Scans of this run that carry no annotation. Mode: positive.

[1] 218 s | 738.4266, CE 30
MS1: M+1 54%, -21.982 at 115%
strong (>30%): 102.128 184.073
medium (5-30%): 555.370
weak (<5%): 86.097 133.912 173.177 227.827 519.592 679.360

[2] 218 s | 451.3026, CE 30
strong (>30%): 75.024 105.043 184.072 255.244 398.086 451.302

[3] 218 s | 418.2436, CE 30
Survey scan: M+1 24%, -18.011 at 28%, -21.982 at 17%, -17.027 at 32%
strong (>30%): 52.045 69.086 74.003 74.096 88.112 116.843

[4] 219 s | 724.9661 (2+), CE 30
strong (>30%): 184.073 216.123 724.966
medium (5-30%): 166.159 202.107 284.185 285.181 298.201 385.270 476.317 485.286 517.356 533.334 574.372 617.906 618.407 768.463 868.550 1151.727 1152.736 1265.763 1266.762

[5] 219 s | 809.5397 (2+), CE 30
strong (>30%): 184.073 809.540
medium (5-30%): 166.159 184.169 202.107 285.181 302.196 385.270 517.356 517.858 617.906 618.406 658.946 659.446 659.949 811.043 868.553 1151.733 1152.733 1434.911 1435.907 1436.902

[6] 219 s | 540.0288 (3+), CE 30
strong (>30%): 334.728 540.029
medium (5-30%): 184.170 202.107 284.186 284.682 285.183 325.722 327.201 335.229 375.767 385.269 476.319 476.818 485.287 506.666 585.374 586.377 717.956 718.459 868.553 869.556

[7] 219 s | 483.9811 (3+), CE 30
strong (>30%): 202.108 216.123 284.185 284.685 334.728 391.745 412.274 412.607 483.982 585.378 699.407
medium (5-30%): 159.066 184.134 285.184 335.229 392.245 412.945 526.323 576.372 576.866 586.376 633.386

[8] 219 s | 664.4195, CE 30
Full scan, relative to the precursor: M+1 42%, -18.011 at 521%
strong (>30%): 184.073
medium (5-30%): 185.077
weak (<5%): 186.078

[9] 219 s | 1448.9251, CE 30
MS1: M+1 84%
strong (>30%): 166.159 202.107 216.123 285.181 298.201 385.270 499.305
medium (5-30%): 161.106 367.259 386.272 467.346 500.304 581.383 668.449 669.450 750.525 782.474 783.475 864.566 952.625 1066.659 1148.734

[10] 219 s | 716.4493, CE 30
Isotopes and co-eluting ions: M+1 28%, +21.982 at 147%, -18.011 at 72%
strong (>30%): 184.073
medium (5-30%): 120.057
weak (<5%): 86.096 89.060 123.117 133.086 716.440

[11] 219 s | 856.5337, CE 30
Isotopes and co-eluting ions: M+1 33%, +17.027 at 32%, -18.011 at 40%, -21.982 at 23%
strong (>30%): 184.073
weak (<5%): 125.000 185.078 856.529

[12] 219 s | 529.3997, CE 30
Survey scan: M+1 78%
strong (>30%): 104.107 184.073
medium (5-30%): 123.081 518.658 529.396

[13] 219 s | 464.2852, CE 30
strong (>30%): 88.112 97.065 113.060 123.117 133.118 140.893 312.714 331.397

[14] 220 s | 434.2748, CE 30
strong (>30%): 51.052 58.767 76.703 88.112 93.438 166.822 275.617 280.457 294.549

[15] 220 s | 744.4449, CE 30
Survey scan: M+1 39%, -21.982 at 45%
strong (>30%): 184.073
weak (<5%): 86.096 185.076 744.451

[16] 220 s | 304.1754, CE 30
strong (>30%): 50.512 84.681 95.085 121.463 133.508 150.477 154.242 184.465 246.427 256.317 267.634

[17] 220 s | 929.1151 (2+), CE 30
strong (>30%): 184.073 929.117
medium (5-30%): 166.159 184.170 202.107 285.180 341.246 367.259 423.322 485.281 517.356 617.906 658.946 659.450 759.496 759.997 778.521 1151.746 1390.866 1434.894 1435.907 1674.058

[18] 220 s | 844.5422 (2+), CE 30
strong (>30%): 184.073 844.542
medium (5-30%): 166.159 202.107 216.123 284.185 285.182 298.202 312.715 341.244 423.321 454.305 485.285 499.302 595.894 636.928 715.962 778.517 779.027 1107.698 1390.890 1391.886

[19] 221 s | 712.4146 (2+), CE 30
strong (>30%): 184.073 653.343 712.415
medium (5-30%): 159.065 166.160 202.107 216.122 284.684 285.184 360.165 391.744 426.275 485.281 529.351 533.335 533.835 605.356 699.407 982.592
weak (<5%): 284.183 325.723 432.787

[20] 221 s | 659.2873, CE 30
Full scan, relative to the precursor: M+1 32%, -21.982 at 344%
strong (>30%): 659.288
medium (5-30%): 89.060 133.086 184.073
weak (<5%): 74.890

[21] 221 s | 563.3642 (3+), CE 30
strong (>30%): 202.107 216.123 312.714 563.365
medium (5-30%): 284.186 285.184 313.217 325.723 341.245 391.743 423.318 432.782 454.304 485.288 491.992 492.325 533.334 541.349 695.943 696.447 699.408 824.532

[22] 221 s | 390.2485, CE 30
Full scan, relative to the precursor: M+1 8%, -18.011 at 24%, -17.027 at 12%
strong (>30%): 51.361 70.396 75.277 84.345 88.112 90.576 130.713 133.409 149.024 284.539 315.725

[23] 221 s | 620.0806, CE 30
strong (>30%): 184.073
medium (5-30%): 202.107
weak (<5%): 84.081 86.096 102.091 123.117 140.144 285.184 312.713 485.289 620.086

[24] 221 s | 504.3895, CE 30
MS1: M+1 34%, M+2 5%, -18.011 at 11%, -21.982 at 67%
strong (>30%): 59.060 88.112 332.237 393.385 502.808

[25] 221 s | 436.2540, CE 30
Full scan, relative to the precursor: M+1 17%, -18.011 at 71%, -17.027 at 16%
strong (>30%): 88.112 97.064 99.044 202.106 276.976

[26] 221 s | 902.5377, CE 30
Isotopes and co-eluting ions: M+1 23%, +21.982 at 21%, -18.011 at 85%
strong (>30%): 184.073
weak (<5%): 185.077

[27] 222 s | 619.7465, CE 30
strong (>30%): 184.073
weak (<5%): 84.080 86.096 123.116 202.107 285.183

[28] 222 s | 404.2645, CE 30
strong (>30%): 88.112 123.117 137.096 304.264

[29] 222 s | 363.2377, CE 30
strong (>30%): 88.034 97.064 123.117 184.073 202.108

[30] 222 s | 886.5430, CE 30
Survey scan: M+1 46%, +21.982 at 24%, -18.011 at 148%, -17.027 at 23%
strong (>30%): 184.073
weak (<5%): 104.107 125.001 185.077

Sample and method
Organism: Caenorhabditis elegans
MS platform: Thermo Orbitrap ID-X Tribrid
Genotype: osm-8(dr170) mutant
Method: positive mode lipidomics, C18
Time: day 1 adult
Material: whole worms (day 1 adults)
Medium: NGM plates with OP50, 51 mM NaCl
Sample: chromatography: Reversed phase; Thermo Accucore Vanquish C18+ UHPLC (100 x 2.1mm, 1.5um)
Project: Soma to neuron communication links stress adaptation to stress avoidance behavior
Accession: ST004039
